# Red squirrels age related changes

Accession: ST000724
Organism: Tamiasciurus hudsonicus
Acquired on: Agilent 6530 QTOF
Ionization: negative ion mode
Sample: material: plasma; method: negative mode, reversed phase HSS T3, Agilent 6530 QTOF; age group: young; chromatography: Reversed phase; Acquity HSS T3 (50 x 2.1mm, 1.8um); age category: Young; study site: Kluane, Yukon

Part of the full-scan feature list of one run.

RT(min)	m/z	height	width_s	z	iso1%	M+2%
19.10	439.194	3.3e3	5	1	26	-
19.10	229.180	2.3e3	5	-	-	-
19.12	399.202	1.0e4	6	1	22	11
19.13	477.250	4.0e3	8	1	35	26
19.14	495.260	4.1e3	7	1	41	-
19.15	628.311	7.8e3	5	1	40	12
19.15	257.175	4.3e3	5	1	15	-
19.15	556.324	2.3e3	5	1	32	-
19.15	433.243	8.5e3	5	1	25	-
19.15	509.275	7.4e3	6	1	32	18
19.16	527.286	2.0e3	5	-	-	-
19.17	134.889	2.5e3	3	-	-	-
19.19	180.973	2.7e3	106	-	-	-
19.19	311.222	2.1e3	13	1	26	-
19.20	395.207	8.9e3	6	1	22	12
19.20	335.222	5.9e3	5	1	23	-
19.20	372.193	2.0e3	3	-	-	-
19.20	610.266	1.4e4	5	1	39	11
19.20	491.229	1.9e3	8	-	-	-
19.21	387.285	2.3e3	5	1	26	-
19.22	679.293	2.5e3	7	-	-	-
19.23	486.207	2.7e3	5	-	-	-
19.24	496.244	2.7e3	3	-	-	-
19.24	479.265	2.6e3	5	1	29	-
19.25	493.245	1.1e4	5	1	29	-
19.26	351.216	3.1e3	5	1	23	-
19.26	313.236	3.0e3	15	-	-	-
19.28	435.202	3.9e3	6	1	26	-
19.28	239.068	2.6e3	5	-	-	-
19.28	407.185	2.5e3	5	-	-	-
19.29	439.194	5.0e3	5	1	25	-
19.30	333.206	3.3e3	6	-	-	-
19.30	269.175	3.2e3	7	1	15	-
19.31	363.220	2.6e3	5	-	-	-
19.31	209.118	2.2e3	5	-	-	-
19.32	241.145	8.9e3	5	1	16	-
19.32	527.286	4.8e3	5	1	35	13
19.35	445.246	5.8e3	6	1	29	-
19.35	335.223	5.6e3	5	1	21	-
19.35	497.273	2.3e3	8	-	-	-
19.35	419.266	5.8e3	9	1	24	-
19.35	279.158	2.3e3	5	-	-	-
19.36	472.246	3.9e3	26	-	-	-
19.36	401.289	2.2e3	5	1	40	-
19.38	541.168	2.1e3	6	-	-	-
19.39	471.243	1.4e4	26	-	-	-
19.39	474.257	4.1e3	4	-	-	-
19.40	452.278	8.6e3	5	1	29	40
19.40	484.289	5.6e3	6	1	33	-
19.40	433.244	6.0e3	5	1	24	-
19.40	854.528	4.2e3	4	1	59	17
19.40	516.228	3.8e3	5	1	38	20
19.40	477.250	2.6e3	7	1	30	-
19.41	469.244	3.2e3	6	1	31	-
19.42	473.200	7.4e3	3	-	-	-
19.42	875.445	4.3e3	4	-	-	-
19.42	495.177	3.1e3	5	1	31	41
19.42	876.463	2.4e3	3	-	-	-
19.43	505.204	1.1e4	5	1	31	-
19.43	241.180	4.8e3	5	1	22	-
19.43	537.145	2.9e3	5	1	37	29
19.43	475.197	2.9e3	4	-	-	-
19.43	573.193	2.1e3	5	1	25	-
19.45	329.233	5.2e3	6	-	-	-
19.45	632.400	2.9e3	5	1	55	-
19.45	551.321	3.4e3	5	1	34	-
19.45	632.404	3.0e3	5	1	53	-
19.46	315.196	3.3e3	4	1	27	-
19.46	489.305	2.0e3	6	1	34	-
19.47	409.165	4.2e3	6	1	24	-
19.49	333.206	3.1e3	5	-	-	-
19.50	628.312	4.4e3	6	1	31	-
19.52	630.325	4.1e3	5	1	33	-
19.55	708.303	7.6e3	5	1	47	16
19.55	625.358	3.4e3	7	1	44	-
19.55	463.211	2.0e3	15	-	-	-
19.56	556.326	1.4e4	5	1	30	6
19.56	546.296	2.7e3	5	1	33	-
19.56	134.892	2.7e3	29	-	-	-
19.56	497.276	2.0e3	4	-	-	-
19.56	609.321	1.9e3	7	1	39	-
19.58	401.200	3.2e3	25	1	32	-
19.59	498.289	4.1e3	12	-	-	-
19.60	406.193	4.3e3	7	2	46	-
19.60	637.359	4.0e3	5	1	39	-
19.60	297.206	3.7e3	5	1	23	-
19.60	335.222	2.6e3	6	-	-	-
19.60	813.391	2.4e3	8	1	56	18
19.60	525.271	4.8e3	4	1	37	-
19.60	521.241	2.8e3	5	1	32	-
19.61	215.165	9.5e3	5	1	16	-
19.61	315.251	2.6e3	5	1	16	-
19.62	301.203	3.8e3	3	1	19	-
19.62	309.205	2.3e3	19	-	-	-
19.64	509.275	4.9e3	8	1	36	20
19.64	580.326	4.4e3	5	1	34	-
19.64	269.175	2.2e3	6	-	-	-
19.65	241.180	2.5e3	9	1	22	-
19.66	415.196	7.0e3	5	1	23	-
19.67	657.313	7.4e3	8	-	-	-
19.67	827.553	3.3e3	4	1	54	-
19.67	405.168	2.4e3	5	-	-	-
19.67	385.216	2.0e3	6	1	23	-
19.68	995.660	2.8e3	4	1	71	49
19.68	371.204	2.2e3	5	-	-	-
19.68	611.368	2.1e3	6	-	-	-
19.68	479.191	2.0e3	4	1	31	-
19.69	594.348	2.0e3	6	-	-	-
19.70	349.206	4.4e3	5	-	-	-
19.70	791.567	3.0e3	4	1	53	18
19.70	658.316	2.8e3	8	1	35	-
19.70	400.111	3.5e3	5	-	-	-
19.71	379.210	8.3e3	5	1	20	10
19.71	369.182	4.1e3	5	1	25	-
19.71	436.090	3.0e3	5	-	-	-
19.71	447.194	2.2e3	5	-	-	-
19.72	395.207	8.0e3	5	1	28	-
19.72	365.232	2.8e3	8	1	35	17
19.72	438.088	2.0e3	5	-	-	-
19.74	359.207	1.1e4	5	1	22	-
19.75	604.328	3.3e3	5	1	42	16
19.75	479.259	2.5e3	13	-	-	-
19.75	531.294	2.3e3	6	1	41	-
19.76	344.186	2.2e3	5	1	34	-
19.77	384.219	3.3e3	6	-	-	-
19.77	443.191	2.7e3	7	1	31	-
19.77	592.371	2.0e3	6	1	40	-
19.78	523.325	4.2e3	4	1	29	-
19.78	609.363	2.2e3	8	-	-	-
19.79	243.196	8.1e3	5	1	17	-
19.79	419.263	3.5e3	5	1	30	-
19.79	383.206	2.7e3	6	-	-	-
19.79	315.237	2.5e3	4	-	-	-
19.79	507.259	2.5e3	8	1	31	-
19.80	479.190	4.6e3	6	1	28	-
19.80	287.222	4.3e3	5	1	23	-
19.80	175.023	5.8e3	18	1	9	-
19.80	469.160	2.0e3	6	-	-	-
19.82	505.247	2.2e3	4	1	34	-
19.84	389.267	2.1e3	5	-	-	-
19.85	313.237	7.5e3	5	1	18	-
19.85	497.277	6.9e3	7	1	34	-
19.85	233.154	4.2e3	5	1	15	-
19.85	305.137	7.1e3	5	1	17	-
19.85	307.153	2.7e3	5	-	-	-
19.87	351.088	1.1e4	5	1	24	5
19.88	604.330	3.5e3	4	1	38	-
19.89	281.176	6.9e3	7	1	20	-
19.90	639.376	6.0e3	6	1	34	13
19.90	493.248	2.2e3	2	-	-	-
19.91	387.204	2.2e3	10	1	27	-
19.92	527.287	6.5e3	5	1	37	12
19.92	495.260	6.0e3	5	1	33	-
19.92	421.179	2.7e3	5	1	26	40
19.95	283.190	3.4e3	5	1	23	-
19.95	267.196	3.2e3	5	-	-	-
19.95	941.511	2.1e3	5	1	51	22
19.96	359.207	1.1e4	5	1	19	-
19.96	621.364	9.9e3	4	1	36	14
19.96	183.139	6.0e3	4	1	13	-
19.96	271.191	5.4e3	6	1	17	-
19.96	251.129	2.7e3	6	-	-	-
19.97	277.179	8.0e3	4	1	24	-
19.97	229.180	4.2e3	4	1	12	-
19.98	483.242	1.2e4	19	1	31	12
19.98	637.360	2.4e3	6	1	50	-
20.00	663.484	3.5e3	4	1	45	-
20.00	377.238	2.4e3	15	-	-	-
20.01	695.423	1.2e4	4	1	42	11
20.01	405.167	6.9e3	5	1	19	36
20.01	606.201	2.5e3	7	-	-	-
20.01	327.218	2.5e3	9	-	-	-
20.01	542.333	2.4e3	7	-	-	-
20.01	477.169	2.2e3	5	1	40	-
20.01	718.408	1.9e3	3	-	-	-
20.02	383.187	4.2e3	7	-	-	-
20.02	611.290	2.8e3	6	1	61	-
20.02	651.483	2.4e3	4	1	44	-
20.02	447.136	2.4e3	6	1	41	-
20.02	278.177	2.2e3	4	-	-	-
20.03	315.252	2.8e3	6	1	21	-
20.03	721.524	2.1e3	4	1	43	-
20.04	604.203	3.9e3	6	1	33	-
20.04	479.265	2.0e3	11	-	-	-
20.05	241.180	4.8e3	5	1	12	-
20.05	414.221	3.8e3	5	-	-	-
20.07	717.493	7.9e3	5	1	43	14
20.08	283.189	3.2e3	7	1	22	-
20.08	352.231	2.5e3	5	-	-	-
20.08	253.179	2.1e3	4	-	-	-
20.10	305.137	9.3e3	5	1	19	-
20.10	144.923	4.1e3	56	-	-	-
20.10	162.839	2.2e3	15	-	-	-
20.11	271.191	3.6e3	10	1	18	-
20.12	371.208	5.3e3	5	1	26	-
20.12	373.126	3.0e3	6	-	-	-
20.12	309.206	2.6e3	5	-	-	-
20.12	367.106	2.1e3	6	-	-	-
20.15	597.291	4.1e3	5	1	36	14
20.15	281.175	2.6e3	6	1	26	-
